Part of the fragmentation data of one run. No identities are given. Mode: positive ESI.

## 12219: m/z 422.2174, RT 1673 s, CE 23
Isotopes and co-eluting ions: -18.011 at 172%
picco 51.248: 98
picco 64.127: 91
picco 70.773: 78
picco 82.594: 84
picco 109.245: 97
picco 122.693: 87
picco 138.257: 85
picco 192.134: 92
picco 233.466: 82
picco 375.726: 100

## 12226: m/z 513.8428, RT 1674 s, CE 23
picco 63.043: 80
picco 136.079: 90
picco 157.865: 100
picco 384.281: 96

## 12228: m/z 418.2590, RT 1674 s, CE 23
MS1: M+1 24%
picco 88.978: 100
picco 161.099: 55
picco 228.967: 78

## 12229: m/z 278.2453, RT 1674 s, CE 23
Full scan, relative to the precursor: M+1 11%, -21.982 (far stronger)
picco 55.032: 35
picco 80.948: 39
picco 83.046: 40
picco 152.104: 34
picco 165.017: 43
picco 219.882: 40
picco 225.780: 35
picco 228.967: 39
picco 272.858: 36
picco 278.246: 100

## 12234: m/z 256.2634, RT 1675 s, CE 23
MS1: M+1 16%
picco 256.263: 100

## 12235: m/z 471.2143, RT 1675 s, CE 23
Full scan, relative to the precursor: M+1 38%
picco 82.923: 8
picco 152.194: 7
picco 228.970: 11
picco 368.799: 8
picco 471.213: 100

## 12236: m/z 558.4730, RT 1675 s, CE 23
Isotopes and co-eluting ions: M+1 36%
picco 64.066: 80
picco 123.850: 84
picco 132.847: 95
picco 219.006: 79
picco 255.100: 95
picco 273.163: 100
picco 447.241: 87
picco 504.540: 80

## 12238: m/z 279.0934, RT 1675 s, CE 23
picco 54.895: 8
picco 148.858: 7
picco 149.024: 9
picco 202.090: 15
picco 222.767: 8
picco 279.093: 100

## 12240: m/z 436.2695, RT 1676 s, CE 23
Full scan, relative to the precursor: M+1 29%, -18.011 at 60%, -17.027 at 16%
picco 88.978: 100
picco 125.131: 82
picco 245.787: 84
picco 264.150: 84
picco 309.368: 81
picco 342.905: 90
picco 395.982: 82

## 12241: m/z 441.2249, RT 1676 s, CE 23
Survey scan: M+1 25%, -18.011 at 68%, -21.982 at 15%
picco 72.953: 2
picco 95.072: 2
picco 228.966: 4
picco 373.968: 2
picco 441.225: 100

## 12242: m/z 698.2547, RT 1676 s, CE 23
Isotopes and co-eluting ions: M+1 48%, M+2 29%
picco 105.021: 59
picco 119.936: 54
picco 221.085: 100
picco 239.094: 61
picco 295.103: 79
picco 295.272: 60
picco 469.492: 75
picco 627.882: 61

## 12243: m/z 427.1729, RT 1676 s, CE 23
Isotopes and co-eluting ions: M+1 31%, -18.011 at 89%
picco 228.966: 13
picco 234.260: 10
picco 326.680: 10
picco 407.465: 10
picco 427.172: 100

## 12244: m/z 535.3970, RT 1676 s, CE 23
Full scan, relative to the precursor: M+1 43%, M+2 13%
picco 59.919: 10
picco 132.100: 10
picco 145.841: 9
picco 184.063: 11
picco 253.821: 10
picco 255.008: 9
picco 535.396: 100

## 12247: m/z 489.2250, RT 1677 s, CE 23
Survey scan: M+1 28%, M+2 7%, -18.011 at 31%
picco 104.981: 3
picco 153.836: 3
picco 154.957: 3
picco 271.010: 4
picco 437.082: 3
picco 489.226: 100

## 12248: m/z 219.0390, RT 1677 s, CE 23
picco 90.078: 8
picco 102.101: 8
picco 219.038: 100

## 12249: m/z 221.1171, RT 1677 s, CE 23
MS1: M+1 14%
picco 56.991: 5
picco 57.086: 6
picco 79.979: 6
picco 90.977: 19
picco 205.851: 6
picco 221.117: 100

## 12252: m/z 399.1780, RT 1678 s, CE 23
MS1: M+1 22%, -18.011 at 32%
picco 63.002: 1
picco 64.982: 1
picco 66.064: 1
picco 79.887: 1
picco 134.117: 1
picco 387.872: 1
picco 399.178: 100

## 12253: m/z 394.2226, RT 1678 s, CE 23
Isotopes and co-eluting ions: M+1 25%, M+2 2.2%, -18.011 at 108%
picco 79.986: 73
picco 228.972: 100
picco 260.059: 66
picco 356.961: 80
picco 363.329: 79

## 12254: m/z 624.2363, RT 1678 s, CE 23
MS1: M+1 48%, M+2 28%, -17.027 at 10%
picco 70.557: 56
picco 75.790: 56
picco 78.348: 56
picco 113.599: 59
picco 195.577: 62
picco 228.962: 100
picco 233.589: 54
picco 242.577: 64
picco 304.044: 57
picco 424.508: 64

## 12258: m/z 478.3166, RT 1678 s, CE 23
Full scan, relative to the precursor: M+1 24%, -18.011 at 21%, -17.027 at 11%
picco 52.859: 87
picco 77.479: 100
picco 84.762: 94
picco 96.748: 86
picco 99.132: 98
picco 107.018: 100
picco 121.800: 87
picco 177.904: 86

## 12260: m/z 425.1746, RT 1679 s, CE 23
picco 62.037: 12
picco 122.961: 15
picco 133.000: 14
picco 195.249: 13
picco 202.090: 31
picco 228.968: 17
picco 425.174: 100

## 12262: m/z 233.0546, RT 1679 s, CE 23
picco 88.978: 8
picco 149.025: 8
picco 202.078: 51
picco 233.054: 100

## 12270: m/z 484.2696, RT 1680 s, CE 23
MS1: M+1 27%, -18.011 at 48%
picco 66.005: 15
picco 94.999: 15
picco 202.077: 100
picco 203.080: 20
picco 203.259: 15
picco 228.967: 23
picco 484.273: 75

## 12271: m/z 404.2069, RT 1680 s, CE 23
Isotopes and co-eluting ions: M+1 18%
picco 88.978: 22
picco 179.157: 17
picco 202.078: 100
picco 228.970: 25
picco 258.099: 17

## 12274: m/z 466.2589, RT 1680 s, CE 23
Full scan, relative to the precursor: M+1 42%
picco 103.934: 12
picco 118.918: 16
picco 202.078: 100
picco 249.113: 15

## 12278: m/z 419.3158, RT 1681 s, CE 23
picco 54.568: 17
picco 92.268: 16
picco 106.759: 21
picco 113.223: 19
picco 142.908: 16
picco 149.382: 18
picco 168.507: 18
picco 202.077: 100
picco 203.082: 19
picco 296.373: 19

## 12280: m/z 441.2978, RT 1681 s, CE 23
picco 120.978: 17
picco 135.911: 17
picco 202.077: 98
picco 279.037: 16
picco 396.411: 16
picco 441.295: 100

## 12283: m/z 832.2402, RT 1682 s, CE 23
picco 221.085: 19
picco 239.096: 16
picco 281.051: 17
picco 299.061: 31
picco 355.070: 100
picco 359.029: 13
picco 373.080: 10
picco 415.036: 15
picco 429.089: 22
picco 644.015: 8

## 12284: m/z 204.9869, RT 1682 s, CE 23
picco 53.935: 9
picco 204.987: 100

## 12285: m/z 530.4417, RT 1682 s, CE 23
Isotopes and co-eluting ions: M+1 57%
picco 115.045: 84
picco 163.095: 100
picco 253.233: 94
picco 312.262: 87
picco 503.573: 91

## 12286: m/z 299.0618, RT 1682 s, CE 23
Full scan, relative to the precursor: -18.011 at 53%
picco 82.954: 41
picco 182.087: 37
picco 186.849: 38
picco 187.189: 40
picco 190.801: 41
picco 225.127: 100
picco 231.882: 41
picco 299.062: 81

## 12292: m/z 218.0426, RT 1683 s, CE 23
picco 63.916: 16
picco 148.181: 13
picco 149.055: 12
picco 202.906: 14
picco 218.043: 100

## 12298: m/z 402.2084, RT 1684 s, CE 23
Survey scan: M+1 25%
picco 53.981: 85
picco 59.027: 86
picco 88.119: 87
picco 100.891: 88
picco 113.003: 95
picco 127.939: 99
picco 151.166: 84
picco 199.997: 92
picco 296.714: 100
picco 378.205: 92

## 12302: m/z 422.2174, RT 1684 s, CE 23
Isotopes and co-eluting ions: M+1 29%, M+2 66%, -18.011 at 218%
picco 60.039: 71
picco 83.996: 97
picco 133.938: 100
picco 145.887: 93
picco 179.979: 81
picco 304.870: 73

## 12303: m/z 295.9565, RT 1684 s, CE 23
picco 50.070: 99
picco 65.915: 80
picco 66.995: 77
picco 147.183: 77
picco 161.902: 78
picco 187.161: 100
picco 231.172: 82
picco 237.253: 80

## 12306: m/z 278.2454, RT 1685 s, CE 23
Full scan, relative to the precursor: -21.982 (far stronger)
picco 64.061: 62
picco 111.895: 66
picco 182.142: 59
picco 185.089: 63
picco 222.972: 80
picco 240.980: 65
picco 264.321: 75
picco 278.247: 100

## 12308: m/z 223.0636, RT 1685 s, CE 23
picco 65.938: 17
picco 106.890: 19
picco 202.089: 35
picco 223.063: 100

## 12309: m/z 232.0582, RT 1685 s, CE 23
picco 51.189: 12
picco 73.214: 11
picco 112.192: 11
picco 120.018: 14
picco 163.296: 13
picco 186.251: 11
picco 188.502: 12
picco 205.236: 13
picco 232.058: 100

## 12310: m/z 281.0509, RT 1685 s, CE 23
picco 123.101: 44
picco 150.963: 39
picco 258.231: 41
picco 281.052: 100

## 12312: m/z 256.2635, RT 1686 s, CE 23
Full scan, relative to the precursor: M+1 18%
picco 256.263: 100

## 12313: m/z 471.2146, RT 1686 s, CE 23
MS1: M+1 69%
picco 81.055: 16
picco 202.090: 34
picco 228.966: 25
picco 234.073: 18
picco 234.087: 18
picco 471.214: 100

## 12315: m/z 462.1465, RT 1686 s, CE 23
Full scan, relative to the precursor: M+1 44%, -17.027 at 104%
picco 93.084: 85
picco 100.927: 100
picco 106.141: 92
picco 110.145: 75
picco 215.781: 84

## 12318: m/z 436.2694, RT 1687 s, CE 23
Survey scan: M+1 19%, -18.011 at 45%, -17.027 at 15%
picco 50.481: 93
picco 52.616: 93
picco 54.175: 88
picco 63.127: 92
picco 64.605: 97
picco 107.536: 89
picco 131.436: 87
picco 153.554: 100
picco 176.940: 89
picco 294.552: 100

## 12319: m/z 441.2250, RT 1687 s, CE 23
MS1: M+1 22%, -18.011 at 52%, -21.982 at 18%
picco 162.008: 3
picco 169.986: 3
picco 205.786: 3
picco 228.961: 5
picco 228.973: 3
picco 316.306: 3
picco 331.225: 3
picco 402.158: 3
picco 441.224: 100

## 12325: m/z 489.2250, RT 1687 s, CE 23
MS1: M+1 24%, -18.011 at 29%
picco 100.036: 6
picco 101.919: 5
picco 136.997: 6
picco 228.972: 8
picco 232.183: 7
picco 396.812: 6
picco 401.342: 5
picco 489.226: 100

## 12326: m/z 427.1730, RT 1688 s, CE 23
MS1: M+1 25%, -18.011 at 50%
picco 76.997: 15
picco 123.130: 15
picco 303.945: 20
picco 427.173: 100

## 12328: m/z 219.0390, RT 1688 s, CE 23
picco 145.108: 13
picco 150.162: 12
picco 175.992: 13
picco 177.124: 13
picco 219.038: 100

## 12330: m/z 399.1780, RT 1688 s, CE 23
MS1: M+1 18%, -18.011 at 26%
picco 53.039: 1
picco 115.948: 1
picco 122.900: 1
picco 136.138: 1
picco 159.174: 1
picco 291.169: 1
picco 354.966: 2
picco 388.294: 1
picco 399.178: 100

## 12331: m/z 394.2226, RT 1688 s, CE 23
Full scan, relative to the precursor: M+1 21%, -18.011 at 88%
picco 97.066: 68
picco 172.165: 80
picco 228.970: 100
picco 240.192: 69
picco 258.129: 66
picco 348.428: 82

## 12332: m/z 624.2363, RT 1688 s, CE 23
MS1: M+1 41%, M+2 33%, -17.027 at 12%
picco 71.357: 100
picco 82.938: 82
picco 97.261: 75
picco 148.352: 90
picco 486.646: 82
picco 597.538: 81

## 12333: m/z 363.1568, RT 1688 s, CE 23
picco 68.966: 15
picco 85.890: 12
picco 155.034: 11
picco 205.983: 11
picco 228.968: 17
picco 311.974: 12
picco 363.157: 100

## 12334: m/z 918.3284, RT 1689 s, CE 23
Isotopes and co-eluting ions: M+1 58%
picco 159.167: 90
picco 172.067: 89
picco 240.994: 88
picco 252.247: 89
picco 383.691: 78
picco 464.478: 93
picco 484.422: 100
picco 664.150: 97

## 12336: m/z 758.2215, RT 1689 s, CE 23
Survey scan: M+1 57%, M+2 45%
picco 149.045: 15
picco 221.085: 17
picco 239.095: 15
picco 281.050: 39
picco 299.061: 100
picco 355.070: 46
picco 359.028: 29
picco 415.037: 47
picco 429.088: 49
picco 503.108: 60

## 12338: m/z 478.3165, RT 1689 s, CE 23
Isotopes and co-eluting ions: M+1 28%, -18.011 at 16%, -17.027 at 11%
picco 68.001: 50
picco 114.073: 47
picco 118.161: 51
picco 120.120: 61
picco 185.826: 51
picco 228.969: 100

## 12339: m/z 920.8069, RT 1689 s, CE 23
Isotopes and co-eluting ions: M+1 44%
picco 151.867: 51
picco 202.089: 100
picco 224.011: 61
picco 449.700: 56
picco 538.365: 67
picco 673.243: 66

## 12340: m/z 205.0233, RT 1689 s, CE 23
picco 88.978: 17
picco 205.023: 100

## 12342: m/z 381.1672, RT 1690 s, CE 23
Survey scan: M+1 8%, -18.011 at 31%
picco 70.074: 5
picco 220.281: 5
picco 228.964: 5
picco 339.205: 5
picco 381.167: 100

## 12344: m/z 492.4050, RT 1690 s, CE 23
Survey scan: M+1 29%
picco 52.491: 97
picco 57.832: 95
picco 68.308: 82
picco 68.865: 85
picco 79.791: 83
picco 80.417: 92
picco 81.795: 95
picco 173.809: 100
picco 317.834: 85
picco 486.188: 97

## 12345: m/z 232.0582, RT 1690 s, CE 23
picco 60.842: 64
picco 64.442: 58
picco 76.986: 57
picco 94.570: 61
picco 101.798: 61
picco 111.490: 59
picco 145.426: 62
picco 152.040: 61
picco 177.538: 69
picco 228.966: 100

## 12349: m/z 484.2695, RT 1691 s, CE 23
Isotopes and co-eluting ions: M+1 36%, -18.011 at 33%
picco 88.978: 26
picco 202.089: 49
picco 212.130: 26
picco 219.146: 26
picco 305.666: 23
picco 313.914: 25
picco 366.712: 24
picco 484.276: 100

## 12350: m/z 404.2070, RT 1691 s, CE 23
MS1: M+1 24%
picco 52.331: 50
picco 55.327: 54
picco 57.506: 49
picco 57.918: 50
picco 63.752: 54
picco 70.341: 50
picco 136.090: 67
picco 202.089: 100
picco 245.700: 53

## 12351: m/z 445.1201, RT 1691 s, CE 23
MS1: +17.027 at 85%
picco 79.936: 49
picco 98.064: 47
picco 126.065: 45
picco 173.162: 48
picco 202.089: 100
picco 228.960: 57
picco 228.973: 88
picco 360.129: 51
picco 375.347: 44

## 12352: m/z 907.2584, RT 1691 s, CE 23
picco 96.970: 48
picco 188.095: 57
picco 202.089: 92
picco 278.135: 55
picco 280.109: 53
picco 349.805: 54
picco 355.070: 100
picco 722.335: 53
picco 740.465: 59
picco 896.729: 59

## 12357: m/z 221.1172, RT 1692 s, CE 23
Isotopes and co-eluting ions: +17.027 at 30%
picco 55.906: 8
picco 83.911: 7
picco 90.977: 22
picco 135.849: 8
picco 152.180: 8
picco 221.117: 100

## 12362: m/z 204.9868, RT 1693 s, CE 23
picco 88.978: 17
picco 142.140: 9
picco 159.916: 10
picco 204.987: 100

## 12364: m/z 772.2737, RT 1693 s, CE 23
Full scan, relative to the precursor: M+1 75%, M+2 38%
picco 117.146: 95
picco 118.159: 92
picco 119.141: 85
picco 334.356: 100
picco 623.521: 95

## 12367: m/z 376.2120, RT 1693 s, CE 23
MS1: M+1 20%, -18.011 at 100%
picco 80.941: 51
picco 87.068: 53
picco 88.978: 100
picco 119.094: 55
picco 156.007: 51
picco 204.818: 57
picco 228.967: 59
picco 247.058: 60
picco 281.154: 50
picco 337.173: 58

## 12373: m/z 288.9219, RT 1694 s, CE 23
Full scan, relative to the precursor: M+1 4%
picco 146.098: 84
picco 171.116: 85
picco 190.070: 100
picco 228.971: 95

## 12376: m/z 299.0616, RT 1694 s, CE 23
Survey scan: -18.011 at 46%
picco 109.126: 18
picco 137.934: 16
picco 202.078: 100

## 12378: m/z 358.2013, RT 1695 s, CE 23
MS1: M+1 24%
picco 63.975: 14
picco 182.783: 14
picco 202.078: 100
picco 203.084: 17
picco 358.203: 16

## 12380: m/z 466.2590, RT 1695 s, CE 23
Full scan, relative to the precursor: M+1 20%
picco 202.078: 100
picco 228.965: 22
picco 305.039: 15
picco 308.184: 15

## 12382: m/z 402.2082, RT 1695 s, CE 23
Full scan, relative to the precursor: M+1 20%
picco 57.065: 17
picco 64.977: 20
picco 143.165: 15
picco 202.078: 100
picco 223.084: 17
picco 301.825: 17
picco 320.853: 16

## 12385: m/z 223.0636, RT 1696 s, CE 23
picco 106.101: 19
picco 136.913: 20
picco 201.987: 18
picco 202.078: 84
picco 208.787: 20
picco 223.064: 100

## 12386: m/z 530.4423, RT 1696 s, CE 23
picco 60.911: 20
picco 80.103: 19
picco 86.982: 20
picco 170.056: 19
picco 202.077: 100
picco 228.967: 81
picco 305.831: 18
picco 365.888: 20

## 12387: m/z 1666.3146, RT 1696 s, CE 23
picco 202.079: 100
picco 203.082: 26
picco 203.726: 22
picco 269.103: 27
picco 408.672: 24
picco 455.164: 24
picco 542.277: 23
picco 743.012: 23
picco 1079.243: 27
picco 1248.005: 26

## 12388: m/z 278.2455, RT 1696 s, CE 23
picco 88.978: 18
picco 142.018: 14
picco 202.078: 100

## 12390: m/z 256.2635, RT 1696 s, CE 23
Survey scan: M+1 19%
picco 202.077: 2
picco 256.263: 100

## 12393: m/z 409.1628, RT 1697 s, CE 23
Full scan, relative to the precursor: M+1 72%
picco 64.892: 17
picco 81.963: 16
picco 202.078: 100
picco 409.162: 66

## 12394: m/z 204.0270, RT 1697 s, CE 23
picco 53.054: 10
picco 126.164: 10
picco 134.922: 12
picco 202.078: 69
picco 204.027: 100

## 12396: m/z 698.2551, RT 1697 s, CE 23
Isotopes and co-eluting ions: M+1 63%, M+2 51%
picco 88.978: 100
picco 120.959: 52
picco 239.095: 93
picco 239.192: 57
picco 253.156: 64
picco 261.024: 57
picco 416.875: 57
picco 569.193: 54

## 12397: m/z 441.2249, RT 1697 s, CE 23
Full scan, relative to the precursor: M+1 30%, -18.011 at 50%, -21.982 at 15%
picco 162.906: 5
picco 324.957: 4
picco 341.356: 4
picco 441.224: 100

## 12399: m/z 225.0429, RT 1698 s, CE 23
picco 117.899: 31
picco 138.079: 30
picco 225.043: 100

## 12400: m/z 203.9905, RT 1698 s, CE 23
picco 53.048: 16
picco 85.975: 16
picco 88.104: 20
picco 102.994: 18
picco 139.898: 16
picco 140.874: 16
picco 169.861: 16
picco 203.990: 100

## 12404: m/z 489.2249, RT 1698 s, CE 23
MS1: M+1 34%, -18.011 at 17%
picco 58.303: 6
picco 323.834: 6
picco 331.845: 7
picco 489.225: 100

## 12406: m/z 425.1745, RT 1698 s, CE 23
picco 65.930: 24
picco 199.785: 23
picco 213.832: 21
picco 224.778: 23
picco 243.280: 25
picco 247.919: 27
picco 335.673: 26
picco 371.366: 23
picco 423.655: 26
picco 425.174: 100

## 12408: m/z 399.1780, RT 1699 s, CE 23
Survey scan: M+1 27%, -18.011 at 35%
picco 50.006: 2
picco 61.108: 2
picco 116.367: 2
picco 135.603: 2
picco 174.492: 2
picco 186.587: 2
picco 205.409: 2
picco 210.348: 2
picco 388.313: 2
picco 399.178: 100

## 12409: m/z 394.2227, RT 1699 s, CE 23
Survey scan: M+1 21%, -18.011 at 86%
picco 75.995: 77
picco 88.954: 89
picco 107.146: 78
picco 112.007: 85
picco 228.971: 100
picco 381.261: 86

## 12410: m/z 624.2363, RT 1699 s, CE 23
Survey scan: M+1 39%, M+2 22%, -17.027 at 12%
picco 70.969: 99
picco 82.968: 93
picco 165.877: 94
picco 228.964: 85
picco 292.865: 100

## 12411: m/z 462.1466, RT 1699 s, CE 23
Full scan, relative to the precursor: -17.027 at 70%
picco 77.900: 57
picco 80.056: 59
picco 87.895: 68
picco 120.044: 70
picco 166.853: 67
picco 174.805: 62
picco 196.953: 65
picco 228.969: 100
picco 317.766: 64

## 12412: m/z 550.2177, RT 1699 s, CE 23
picco 113.137: 95
picco 216.017: 96
picco 311.670: 93
picco 358.324: 100

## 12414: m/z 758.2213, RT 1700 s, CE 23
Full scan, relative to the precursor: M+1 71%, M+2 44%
picco 167.056: 12
picco 221.085: 13
picco 239.095: 20
picco 281.051: 33
picco 299.061: 100
picco 355.070: 36
picco 359.029: 35
picco 415.038: 30
picco 429.089: 60
picco 503.108: 59

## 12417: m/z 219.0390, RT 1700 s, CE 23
picco 60.027: 14
picco 86.119: 14
picco 132.002: 14
picco 133.151: 17
picco 147.177: 17
picco 207.239: 16
picco 219.038: 100

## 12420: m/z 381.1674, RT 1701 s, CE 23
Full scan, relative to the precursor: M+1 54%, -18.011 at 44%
picco 50.975: 5
picco 69.990: 5
picco 90.977: 6
picco 145.882: 6
picco 183.078: 6
picco 215.941: 5
picco 228.969: 9
picco 306.967: 5
picco 381.167: 100

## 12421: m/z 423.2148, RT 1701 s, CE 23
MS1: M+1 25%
picco 85.903: 9
picco 85.965: 8
picco 88.885: 8
picco 111.069: 9
picco 339.140: 8
picco 423.214: 100

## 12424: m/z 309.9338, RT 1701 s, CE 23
picco 56.163: 83
picco 72.281: 88
picco 73.533: 85
picco 91.795: 85
picco 92.225: 92
picco 101.179: 84
picco 143.396: 100
picco 143.989: 90
picco 216.265: 85

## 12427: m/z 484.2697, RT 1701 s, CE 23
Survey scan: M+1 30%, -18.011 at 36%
picco 156.974: 55
picco 218.224: 51
picco 228.971: 60
picco 273.258: 67
picco 288.263: 62
picco 484.275: 100

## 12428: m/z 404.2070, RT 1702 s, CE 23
picco 64.080: 65
picco 88.978: 100
picco 91.009: 65
picco 103.127: 81
picco 123.899: 55
picco 131.086: 63
picco 228.965: 91
picco 339.419: 55

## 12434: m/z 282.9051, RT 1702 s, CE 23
picco 77.985: 78
picco 94.943: 87
picco 105.900: 77
picco 120.969: 69
picco 215.245: 100
picco 253.989: 78
picco 276.194: 68

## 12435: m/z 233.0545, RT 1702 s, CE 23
picco 70.038: 9
picco 88.978: 25
picco 97.867: 10
picco 164.921: 13
picco 228.973: 13
picco 233.054: 100

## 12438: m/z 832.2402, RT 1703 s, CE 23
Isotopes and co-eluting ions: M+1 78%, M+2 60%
picco 134.066: 9
picco 202.090: 15
picco 221.084: 19
picco 281.051: 16
picco 299.062: 22
picco 355.070: 100
picco 359.029: 15
picco 429.089: 17
picco 503.108: 10
picco 648.929: 9

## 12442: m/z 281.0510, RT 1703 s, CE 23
picco 55.180: 68
picco 120.614: 80
picco 157.401: 62
picco 176.546: 73
picco 281.051: 100

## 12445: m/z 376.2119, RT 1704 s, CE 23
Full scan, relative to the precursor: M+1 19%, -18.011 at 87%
picco 80.948: 86
picco 84.978: 89
picco 108.118: 82
picco 336.196: 100
picco 341.091: 91

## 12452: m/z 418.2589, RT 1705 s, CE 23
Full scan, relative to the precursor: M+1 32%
picco 55.006: 50
picco 88.978: 61
picco 116.896: 47
picco 228.959: 74
picco 228.972: 100
picco 318.962: 57
picco 330.859: 46
picco 399.932: 49
picco 411.323: 51

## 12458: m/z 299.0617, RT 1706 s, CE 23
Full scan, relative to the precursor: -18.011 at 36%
picco 67.034: 67
picco 225.127: 100
picco 272.274: 67
picco 299.063: 94

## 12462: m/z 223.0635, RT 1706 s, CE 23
picco 89.999: 21
picco 124.137: 21
picco 158.967: 24
picco 177.873: 20
picco 212.167: 19
picco 223.064: 100

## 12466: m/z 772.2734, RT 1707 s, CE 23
picco 88.978: 100
picco 99.029: 94
picco 114.994: 86
picco 133.831: 96
picco 211.828: 84
picco 322.866: 94
picco 527.013: 92

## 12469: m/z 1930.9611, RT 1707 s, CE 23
picco 159.474: 51
picco 177.696: 56
picco 202.089: 100
picco 207.339: 58
picco 236.985: 47
picco 304.419: 48
picco 401.869: 50
picco 455.138: 60
picco 1352.693: 62

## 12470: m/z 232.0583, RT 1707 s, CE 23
picco 202.090: 22
picco 228.864: 12
picco 232.058: 100

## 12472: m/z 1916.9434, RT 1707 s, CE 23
picco 152.518: 47
picco 157.689: 48
picco 202.089: 100
picco 209.351: 51
picco 228.688: 55
picco 389.054: 52
picco 470.219: 55
picco 515.611: 49
picco 863.077: 52

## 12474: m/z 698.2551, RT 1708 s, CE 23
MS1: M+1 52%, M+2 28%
picco 75.872: 47
picco 79.006: 45
picco 85.961: 55
picco 88.978: 60
picco 118.066: 51
picco 171.882: 48
picco 202.089: 88
picco 239.095: 100
picco 295.103: 75
picco 581.386: 50

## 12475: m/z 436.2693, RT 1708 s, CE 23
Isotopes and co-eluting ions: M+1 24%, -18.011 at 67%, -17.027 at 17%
picco 88.931: 56
picco 158.178: 62
picco 166.832: 51
picco 194.176: 55
picco 202.089: 100
picco 228.964: 90
picco 355.657: 57
picco 374.133: 56
picco 390.041: 55
picco 433.959: 56

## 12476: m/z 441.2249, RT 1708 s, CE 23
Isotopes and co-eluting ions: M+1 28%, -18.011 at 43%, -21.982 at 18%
picco 61.074: 4
picco 73.032: 5
picco 380.334: 4
picco 407.288: 4
picco 441.224: 100

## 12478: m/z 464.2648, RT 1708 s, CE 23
picco 54.055: 86
picco 56.189: 81
picco 114.730: 73
picco 120.305: 79
picco 212.219: 71
picco 237.402: 83
picco 360.566: 100

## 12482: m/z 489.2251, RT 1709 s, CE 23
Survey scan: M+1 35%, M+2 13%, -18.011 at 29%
picco 59.497: 8
picco 77.393: 9
picco 97.552: 8
picco 126.656: 10
picco 163.742: 9
picco 171.288: 9
picco 188.529: 8
picco 316.620: 8
picco 380.401: 10
picco 489.225: 100

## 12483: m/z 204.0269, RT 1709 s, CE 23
picco 173.111: 11
picco 185.004: 11
picco 204.027: 100

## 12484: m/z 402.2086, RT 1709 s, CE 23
picco 88.897: 83
picco 127.918: 76
picco 133.072: 79
picco 166.174: 91
picco 180.149: 100
picco 208.774: 86
picco 382.453: 90

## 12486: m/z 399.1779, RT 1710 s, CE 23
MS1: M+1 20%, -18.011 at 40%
picco 79.950: 2
picco 131.946: 2
picco 176.875: 2
picco 202.090: 4
picco 399.178: 100

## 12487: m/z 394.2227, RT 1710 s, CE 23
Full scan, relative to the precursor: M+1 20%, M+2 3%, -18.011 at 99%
picco 88.978: 75
picco 133.891: 50
picco 178.954: 57
picco 228.967: 100
picco 316.966: 53
picco 329.944: 51

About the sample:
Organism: Homo sapiens
Instrument: Thermo Orbitrap Exploris 240
Study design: Human fibroblasts were infected with HCMV or mock-infected and fed a deuterium-labeled LPC(17:0) tracer or ethanol vehicle. Lipids were extracted at 24, 48 and 72 hours post infection to measure PC synthesis via the Lands cycle.
Preparation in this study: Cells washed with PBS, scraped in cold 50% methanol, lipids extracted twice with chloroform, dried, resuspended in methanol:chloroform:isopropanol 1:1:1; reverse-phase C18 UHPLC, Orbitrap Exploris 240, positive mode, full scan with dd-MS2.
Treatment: HCMV infection (TB40/E-GFP)
Strain: HFF-hTERT fibroblasts
Time: 48 hours post infection
Material: cultured fibroblast cells
Project: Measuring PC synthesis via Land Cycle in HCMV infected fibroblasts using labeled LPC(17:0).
